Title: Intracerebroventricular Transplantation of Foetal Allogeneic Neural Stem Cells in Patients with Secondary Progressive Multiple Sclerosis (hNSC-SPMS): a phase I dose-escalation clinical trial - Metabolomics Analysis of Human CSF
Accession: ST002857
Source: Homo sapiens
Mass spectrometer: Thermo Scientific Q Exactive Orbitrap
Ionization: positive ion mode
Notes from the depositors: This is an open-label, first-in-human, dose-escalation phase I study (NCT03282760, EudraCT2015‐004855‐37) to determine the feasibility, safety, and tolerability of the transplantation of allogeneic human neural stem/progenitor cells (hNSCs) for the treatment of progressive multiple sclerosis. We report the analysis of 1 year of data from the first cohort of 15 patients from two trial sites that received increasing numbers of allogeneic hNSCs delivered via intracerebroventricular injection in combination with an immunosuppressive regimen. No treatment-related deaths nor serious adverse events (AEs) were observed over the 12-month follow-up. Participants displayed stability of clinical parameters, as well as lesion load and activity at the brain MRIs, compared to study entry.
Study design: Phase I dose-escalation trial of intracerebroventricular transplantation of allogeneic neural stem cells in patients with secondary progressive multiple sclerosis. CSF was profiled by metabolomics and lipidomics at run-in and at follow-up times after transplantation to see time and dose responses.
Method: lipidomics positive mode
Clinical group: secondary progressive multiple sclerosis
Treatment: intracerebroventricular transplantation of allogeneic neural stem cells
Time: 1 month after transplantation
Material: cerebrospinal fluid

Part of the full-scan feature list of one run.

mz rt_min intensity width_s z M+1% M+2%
314.7792 0.18 4.3e6 10 - - -
132.0768 0.18 4.2e6 4 - - -
162.1124 0.18 2.4e6 4 - - -
147.0764 0.18 1.3e6 5 - - -
130.0500 0.18 1.1e6 5 - - -
188.1030 0.18 6.3e5 7 - - -
256.8206 0.20 1.1e7 10 - - -
254.8236 0.20 8.4e6 10 - - -
196.8651 0.20 5.2e6 10 - - -
258.8178 0.20 5.2e6 10 - - -
198.8621 0.20 4.9e6 10 - - -
138.9064 0.20 1.3e6 10 - - -
204.1230 0.20 7.9e5 7 - - -
144.1019 0.20 6.6e5 7 - - -
229.1547 0.20 4.4e5 7 - - -
241.1546 0.20 4.1e5 7 - - -
246.1238 0.20 3.6e5 10 - - -
178.8990 0.22 6.4e5 12 - - -
238.8547 0.22 5.7e5 10 - - -
378.8163 0.22 4.8e5 10 - - -
302.8292 0.22 4.6e5 14 - - -
376.8194 0.22 3.9e5 10 - - -
180.8961 0.22 3.8e5 12 - - -
256.0150 0.26 7.8e6 6 1 9 62
169.0584 0.26 1.0e6 10 - - -
260.0092 0.26 7.1e5 5 - - -
181.0083 0.26 4.4e5 11 - - -
712.6167 0.26 3.7e5 7 - - -
390.7088 0.26 3.6e5 7 - - -
189.1022 0.26 3.6e5 9 - - -
274.7916 0.26 3.2e5 7 - - -
203.0526 0.28 1.2e7 12 1 7 -
220.9096 0.28 9.0e6 10 - - -
222.9066 0.28 5.8e6 10 - - -
191.0403 0.28 5.1e6 14 1 6 -
420.8267 0.28 3.6e6 10 - - -
418.8297 0.28 2.9e6 10 - - -
278.8681 0.28 2.7e6 10 - - -
280.8651 0.28 2.7e6 10 - - -
196.1180 0.28 2.6e6 4 - - -
